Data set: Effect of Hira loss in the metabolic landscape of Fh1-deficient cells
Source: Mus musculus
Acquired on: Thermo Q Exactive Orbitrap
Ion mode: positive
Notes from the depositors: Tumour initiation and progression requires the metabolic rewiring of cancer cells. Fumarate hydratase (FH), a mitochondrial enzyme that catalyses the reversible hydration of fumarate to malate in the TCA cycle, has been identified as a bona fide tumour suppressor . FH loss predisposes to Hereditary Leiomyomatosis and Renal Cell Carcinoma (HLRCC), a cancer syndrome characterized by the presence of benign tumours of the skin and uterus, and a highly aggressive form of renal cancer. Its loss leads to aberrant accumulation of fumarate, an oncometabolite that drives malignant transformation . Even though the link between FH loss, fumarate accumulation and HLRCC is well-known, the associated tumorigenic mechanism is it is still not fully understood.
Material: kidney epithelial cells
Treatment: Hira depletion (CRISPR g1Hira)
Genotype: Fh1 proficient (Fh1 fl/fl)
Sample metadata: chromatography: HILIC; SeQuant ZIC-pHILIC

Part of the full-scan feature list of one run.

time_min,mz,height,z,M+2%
0.40,95.060,4.0e6,-,-
0.56,95.060,3.6e6,-,-
0.56,125.071,3.1e6,-,-
0.71,143.081,5.0e6,-,-
0.81,104.071,4.8e6,-,-
0.83,101.071,1.7e7,-,-
0.83,95.060,4.6e6,-,-
0.89,104.071,3.8e6,-,-
1.03,74.097,3.0e6,-,-
1.13,101.071,1.4e7,-,-
1.13,125.071,2.9e6,-,-
1.15,143.081,5.2e6,-,-
1.15,104.071,4.6e6,-,-
1.28,674.462,3.7e6,1,11
1.30,436.342,3.8e7,1,4
1.32,391.284,2.0e8,1,4
1.32,149.023,2.2e7,1,-
1.32,190.050,5.9e6,1,-
1.34,808.583,1.6e7,-,-
1.34,806.568,1.1e7,1,-
1.34,780.553,9.1e6,1,-
1.34,832.584,4.4e6,1,-
1.34,754.537,3.8e6,1,-
1.34,792.586,3.7e6,1,-
1.34,81.394,2.7e6,-,-
1.36,730.537,3.6e7,1,-
1.36,782.568,1.9e7,1,-
1.36,756.553,1.4e7,1,-
1.36,834.599,3.7e6,1,-
1.36,744.552,3.4e6,1,-
1.36,766.572,3.3e6,1,-
1.36,458.347,3.1e6,1,-
1.36,728.522,2.9e6,1,-
1.40,732.552,8.1e7,1,11
1.40,758.568,6.2e7,1,-
1.40,760.583,3.3e7,1,11
1.40,704.522,2.3e7,1,-
1.40,786.599,2.1e7,1,15
1.40,784.583,1.6e7,1,-
1.40,408.368,8.5e6,1,3
1.40,809.587,8.2e6,-,-
1.40,810.598,7.7e6,1,28
1.40,706.536,7.1e6,1,-
1.40,744.589,7.1e6,1,-
1.40,768.588,5.2e6,1,-
1.40,434.383,4.5e6,1,-
1.40,716.558,4.0e6,1,-
1.40,746.567,4.0e6,1,12
1.40,718.537,4.0e6,1,13
1.40,436.399,3.6e6,1,-
1.40,81.394,3.5e6,-,-
1.40,359.164,2.7e6,1,-
1.42,718.573,9.0e6,1,12
1.42,279.159,8.1e6,1,-
1.42,703.574,7.5e6,1,10
1.42,701.558,5.8e6,1,-
1.42,391.341,4.3e6,1,-
1.42,794.603,3.9e6,1,-
1.42,746.603,3.1e6,1,13
1.42,267.122,2.8e6,1,-
1.44,414.284,4.0e7,1,4
1.44,341.195,1.1e7,1,-
1.44,397.258,1.1e7,1,3
1.44,442.316,4.6e6,1,-
1.44,285.133,4.0e6,1,-
1.46,431.094,4.9e6,1,-
1.47,183.078,1.0e7,1,-
1.47,239.128,3.1e6,1,-
1.49,524.371,1.0e7,1,4
1.49,207.159,8.6e6,1,7
1.49,522.355,8.0e6,1,-
1.49,163.075,3.1e6,1,-
1.51,496.339,1.7e7,1,4
1.51,494.324,2.8e6,1,-
1.55,245.186,4.0e6,-,-
1.55,318.300,3.2e6,1,-
1.55,344.227,3.1e6,-,-
1.55,179.128,2.9e6,-,-
1.57,190.089,1.5e7,1,-
1.57,193.143,7.6e6,-,-
1.57,300.201,5.9e6,-,-
1.57,239.148,5.3e6,-,-
1.57,231.170,2.9e6,-,-
1.57,165.112,2.8e6,-,-
1.59,176.074,5.7e7,-,-
1.59,162.058,5.5e7,1,4
1.59,219.080,9.6e6,-,-
1.59,247.166,5.5e6,-,-
1.59,229.154,4.6e6,-,-
1.59,203.139,3.3e6,-,-
1.59,195.123,2.8e6,-,-
1.61,185.097,3.2e7,1,1
1.61,110.065,1.2e7,1,-
1.61,123.096,4.1e6,-,-
1.63,171.113,4.0e7,1,-
1.63,189.123,2.8e6,1,-
1.67,186.124,5.6e6,-,-
1.67,146.027,3.9e6,1,-
1.69,104.070,1.2e7,1,-
1.69,95.060,4.5e6,-,-
1.69,242.099,4.5e6,1,-
1.69,125.071,3.2e6,-,-
1.69,148.042,2.8e6,1,-
1.71,220.118,9.1e7,1,1
1.71,232.154,3.0e7,1,1
1.71,274.273,3.2e6,1,-
1.73,273.090,9.9e6,1,-
1.73,146.027,4.5e6,1,-
1.73,114.091,3.9e6,1,-
1.74,212.095,4.8e8,1,4
1.74,234.077,1.3e7,-,-
1.74,194.084,1.0e7,1,-
1.74,198.087,9.7e6,1,4
1.74,355.063,3.1e6,1,-
1.78,423.182,6.7e6,1,-
1.78,315.158,3.5e6,-,-
1.78,212.084,3.3e6,-,-
1.84,104.070,1.4e7,-,-
1.86,101.071,2.2e7,1,-
1.86,112.087,1.2e7,1,-
1.86,95.060,8.0e6,1,-
1.86,212.091,6.7e6,-,-
1.86,218.138,5.6e6,1,-
1.86,74.097,2.9e6,-,-
1.86,90.091,2.8e6,1,-
1.88,445.164,7.7e6,1,7
2.00,170.081,5.4e6,-,-
2.05,185.128,3.3e6,-,-
2.07,170.081,9.4e6,-,-
2.15,123.055,2.9e7,1,-
2.15,101.071,4.6e6,-,-
2.15,112.087,3.9e6,-,-
2.52,166.097,1.2e7,1,2
2.52,143.082,9.2e6,1,-
2.52,189.113,7.2e6,1,-
2.54,400.244,3.5e6,1,-
2.56,124.087,4.2e7,1,1
2.56,247.166,2.3e7,1,-
2.56,176.074,1.6e7,-,-
2.56,239.139,8.5e6,1,-
2.56,496.339,6.7e6,1,-
2.56,134.081,5.5e6,-,-
2.56,262.144,5.3e6,-,-
2.56,202.180,5.2e6,-,-
2.56,225.134,5.2e6,-,-
2.56,165.114,3.0e6,-,-
2.58,123.055,1.8e8,1,-
2.58,101.071,6.7e7,1,-
2.58,185.097,4.6e7,-,-
2.58,298.096,3.5e7,1,-
2.58,162.058,3.0e7,-,-
2.58,118.086,2.7e7,1,-
2.58,326.378,1.9e7,-,-
2.58,110.065,1.6e7,-,-
2.58,125.071,1.3e7,-,-
2.58,189.123,9.6e6,-,-
2.58,83.060,8.2e6,-,-
2.58,148.043,8.0e6,-,-
2.58,229.154,7.7e6,-,-
2.58,332.331,7.0e6,1,-
2.58,187.108,5.2e6,-,-
2.58,228.123,5.0e6,-,-
2.58,167.093,4.7e6,-,-
2.58,284.294,3.6e6,1,-
2.60,146.027,1.8e7,-,-
2.60,112.087,9.4e6,-,-
2.60,104.071,7.4e6,1,-
2.60,246.170,3.1e6,-,-
2.62,168.066,5.7e6,-,-
2.62,271.074,5.0e6,-,-
2.62,134.060,4.5e6,1,26
2.62,150.055,2.9e6,-,-
2.64,170.081,6.1e8,1,-
2.64,152.071,3.9e7,1,-
2.64,304.299,8.2e6,1,-
2.64,347.140,5.0e6,1,-
2.64,144.982,3.7e6,-,-
2.64,118.123,3.0e6,-,-
2.64,90.091,2.8e6,-,-
2.66,83.060,7.9e6,-,-
2.70,112.087,1.0e7,1,-
2.70,95.060,6.1e6,-,-
2.74,232.154,5.8e7,1,1
2.81,120.081,4.0e6,-,-
2.91,220.118,1.3e8,1,1
2.91,242.100,7.4e6,1,-
3.07,104.071,6.5e6,-,-
3.07,143.081,5.2e6,-,-
3.08,198.087,2.1e7,1,1
3.14,136.062,5.2e6,1,-
3.20,132.102,3.8e6,-,-
3.22,218.138,1.5e7,1,1
3.22,166.097,7.1e6,-,-
3.22,143.081,5.6e6,-,-
3.22,112.087,5.5e6,-,-
3.24,130.050,5.1e6,1,-
3.26,115.063,3.3e6,1,-
3.28,114.066,2.4e8,1,-
3.28,227.125,2.1e7,1,-
3.28,325.153,1.4e7,1,4
